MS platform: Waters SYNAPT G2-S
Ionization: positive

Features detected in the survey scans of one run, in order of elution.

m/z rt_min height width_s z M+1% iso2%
632.4024 4.25 6.5e3 22 1 38 -
166.0726 4.25 3.5e3 26 - - -
596.3311 4.25 2.6e3 42 - - -
552.2774 4.25 2.2e3 25 - - -
551.3882 4.25 1.8e3 26 - - -
520.2311 4.25 1.4e3 51 - - -
431.2404 4.25 1.4e3 42 - - -
463.1297 4.25 1.4e3 30 - - -
118.0654 4.25 1.3e3 127 - - -
524.3109 4.25 1.1e3 30 - - -
420.2190 4.33 5.7e3 30 - - -
395.2540 4.33 4.6e3 38 - - -
254.1172 4.33 4.4e3 30 - - -
538.2447 4.33 3.7e3 68 - - -
178.0778 4.33 3.2e3 30 - - -
193.1009 4.33 2.1e3 30 - - -
294.2293 4.33 1.5e3 21 - - -
249.1636 4.33 1.4e3 85 - - -
170.1074 4.33 1.4e3 21 - - -
185.0962 4.33 1.2e3 56 - - -
281.2258 4.33 1.2e3 38 - - -
666.4332 4.33 1.1e3 17 - - -
342.0176 4.33 1.1e3 21 - - -
215.1785 4.33 1.1e3 38 - - -
200.1517 4.33 1.0e3 26 - - -
444.2548 4.39 1.9e3 51 - - -
463.1085 4.39 1.9e3 30 - - -
316.1568 4.39 1.7e3 30 - - -
168.0922 4.39 1.5e3 21 - - -
180.0899 4.39 1.4e3 21 - - -
328.1570 4.39 1.4e3 33 - - -
463.1910 4.39 1.4e3 30 - - -
235.1480 4.39 1.3e3 43 - - -
380.1884 4.39 1.3e3 25 - - -
463.2218 4.39 1.1e3 30 - - -
516.3013 4.48 7.0e3 54 1 31 -
137.3415 4.48 2.9e3 12 - - -
198.9675 4.48 2.5e3 21 - - -
137.2063 4.48 2.2e3 21 - - -
598.3310 4.48 1.9e3 25 - - -
335.0050 4.48 1.8e3 17 - - -
616.3416 4.48 1.8e3 21 - - -
496.4313 4.48 1.5e3 21 - - -
200.9656 4.48 1.5e3 17 - - -
514.2788 4.48 1.1e3 38 - - -
206.0481 4.48 1.0e3 16 - - -
500.2856 4.54 6.9e3 21 - - -
120.0192 4.54 6.6e3 30 - - -
235.0139 4.54 5.8e3 26 - - -
690.2829 4.54 4.5e3 26 1 36 -
516.2926 4.54 2.3e3 50 - - -
274.2002 4.54 2.2e3 25 - - -
135.0664 4.54 1.9e3 21 - - -
137.3483 4.54 1.6e3 16 - - -
137.3299 4.54 1.5e3 21 - - -
409.2794 4.54 1.5e3 21 - - -
707.1280 4.54 1.1e3 73 - - -
177.1279 4.54 9.9e2 92 - - -
122.0236 4.54 8.3e2 16 - - -
634.2527 4.60 5.0e3 30 - - -
137.2997 4.60 2.6e3 16 - - -
452.2769 4.60 2.5e3 75 - - -
137.3193 4.60 2.0e3 21 - - -
137.2666 4.60 1.7e3 17 - - -
674.3073 4.60 1.7e3 17 - - -
137.2814 4.60 1.5e3 17 - - -
553.2390 4.60 1.3e3 21 - - -
506.1983 4.60 1.3e3 16 - - -
219.0364 4.60 1.1e3 16 - - -
159.0278 4.68 5.2e3 26 - - -
381.2504 4.68 3.9e3 21 - - -
137.3122 4.68 2.6e3 16 - - -
779.1478 4.68 2.5e3 103 1 75 -
524.2723 4.68 2.2e3 33 - - -
797.5229 4.68 1.9e3 21 - - -
550.2894 4.68 1.6e3 25 - - -
213.1247 4.68 1.6e3 54 - - -
548.2717 4.68 1.6e3 17 - - -
174.9927 4.68 1.4e3 21 - - -
618.2859 4.68 1.3e3 17 - - -
212.9576 4.68 1.1e3 17 - - -
782.1476 4.68 1.0e3 16 - - -
149.0236 4.68 8.1e2 22 - - -
500.2779 4.74 4.0e3 30 - - -
514.5326 4.74 2.9e3 296 - - -
175.0013 4.74 2.1e3 17 - - -
643.2861 4.74 1.9e3 17 - - -
640.2935 4.74 1.9e3 21 - - -
820.5211 4.74 1.4e3 21 - - -
149.1077 4.74 1.4e3 17 - - -
652.1658 4.74 9.2e2 21 - - -
659.2558 4.83 4.8e3 17 - - -
291.0481 4.83 3.0e3 21 - - -
540.2146 4.83 2.8e3 17 - - -
458.4702 4.83 2.4e3 332 - - -
326.3774 4.83 2.2e3 258 - - -
340.2915 4.83 1.2e3 17 - - -
285.3340 4.83 1.0e3 21 - - -
360.3615 4.89 9.3e3 258 - - -
592.2628 4.89 5.6e3 21 1 30 -
342.2265 4.89 2.3e3 17 - - -
574.3099 4.89 1.3e3 37 - - -
212.2372 4.89 1.2e3 220 - - -
385.2725 4.97 9.5e3 26 1 30 -
721.5031 4.97 5.4e3 97 - - -
176.1280 4.97 5.4e3 17 - - -
465.2377 4.97 3.4e3 26 - - -
751.2287 4.97 3.3e3 73 1 33 -
324.3255 4.97 2.9e3 76 - - -
343.2945 4.97 2.3e3 38 - - -
486.5014 4.97 1.8e3 251 - - -
807.5678 4.97 1.6e3 35 - - -
515.5361 4.97 1.5e3 135 - - -
173.0709 5.03 8.1e3 21 - - -
332.2420 5.03 4.8e3 25 - - -
106.0498 5.03 4.5e3 30 - - -
640.4006 5.03 4.5e3 21 - - -
563.2623 5.03 3.8e3 35 - - -
311.2362 5.03 3.8e3 35 - - -
336.0704 5.03 2.9e3 42 - - -
225.1236 5.03 2.4e3 30 - - -
784.5799 5.03 1.7e3 17 - - -
580.3048 5.03 1.7e3 30 - - -
371.3257 5.03 1.4e3 54 - - -
427.3883 5.03 1.3e3 38 - - -
708.1270 5.03 1.3e3 30 - - -
726.0964 5.03 1.2e3 21 - - -
306.3061 5.03 9.7e2 38 - - -
508.3011 5.09 7.1e3 26 1 31 -
596.2979 5.09 6.8e3 33 1 40 -
758.5655 5.09 5.6e3 30 - - -
564.2661 5.09 4.7e3 35 - - -
253.1162 5.09 3.8e3 21 - - -
761.4697 5.09 3.3e3 16 - - -
612.3037 5.09 2.7e3 30 - - -
302.1955 5.09 2.5e3 26 - - -
760.5776 5.09 2.4e3 38 - - -
216.0864 5.09 2.0e3 16 - - -
243.1349 5.09 1.9e3 16 - - -
201.1121 5.09 1.8e3 25 - - -
783.5681 5.09 1.5e3 21 - - -
181.1698 5.09 1.3e3 135 - - -
226.1800 5.17 8.7e3 33 - - -
271.1684 5.17 7.1e3 16 - - -
209.1536 5.17 7.0e3 30 - - -
528.2702 5.17 6.9e3 25 1 41 -
414.3000 5.17 6.0e3 12 1 42 -
315.1335 5.17 5.4e3 26 - - -
297.1230 5.17 5.2e3 12 - - -
314.1486 5.17 4.9e3 30 - - -
165.0664 5.17 4.8e3 17 - - -
584.2360 5.17 4.6e3 33 - - -
457.0892 5.17 4.6e3 21 - - -
703.3055 5.17 3.6e3 33 - - -
406.2937 5.17 3.5e3 30 1 31 -
341.2471 5.17 3.4e3 21 - - -
387.2515 5.17 3.3e3 47 - - -
413.3033 5.17 3.3e3 21 - - -
512.3344 5.17 3.2e3 21 - - -
318.2275 5.17 2.7e3 26 - - -
465.2788 5.17 2.7e3 26 - - -
296.2943 5.17 2.5e3 68 - - -
252.1707 5.17 2.5e3 21 - - -
100.0757 5.17 2.2e3 55 - - -
243.1017 5.17 2.1e3 42 - - -
411.2889 5.17 2.0e3 26 - - -
369.2409 5.17 1.9e3 55 - - -
429.2972 5.17 1.9e3 25 - - -
409.3090 5.17 1.8e3 26 - - -
297.2169 5.17 1.7e3 42 - - -
551.5005 5.17 1.6e3 30 - - -
285.0981 5.17 1.6e3 16 - - -
105.0700 5.17 1.6e3 118 - - -
142.0775 5.17 1.4e3 47 - - -
271.2051 5.17 1.4e3 54 - - -
175.1117 5.17 1.3e3 26 - - -
121.1014 5.17 1.1e3 92 - - -
212.2007 5.17 1.1e3 50 - - -
204.1128 5.17 1.1e3 88 - - -
833.2385 5.23 9.7e3 186 - - -
631.3442 5.23 9.5e3 25 1 36 -
687.3112 5.23 9.4e3 21 - - -
834.2369 5.23 8.6e3 151 1 47 22
120.0809 5.23 6.2e3 17 - - -
350.1228 5.23 5.2e3 25 - - -
682.3776 5.23 5.0e3 21 - - -
463.3042 5.23 4.9e3 26 - - -
548.2950 5.23 3.9e3 30 - - -
613.3342 5.23 3.4e3 21 - - -
671.3375 5.23 3.1e3 25 - - -
689.3254 5.23 3.1e3 21 - - -
786.5949 5.23 2.9e3 38 - - -
647.3354 5.23 2.8e3 33 - - -
437.3041 5.23 2.7e3 35 - - -
473.3240 5.23 2.3e3 30 - - -
455.3151 5.23 2.1e3 21 - - -
680.3607 5.23 1.9e3 22 - - -
189.1329 5.23 1.8e3 33 - - -
359.2572 5.23 1.8e3 50 - - -
445.2928 5.23 1.7e3 55 - - -
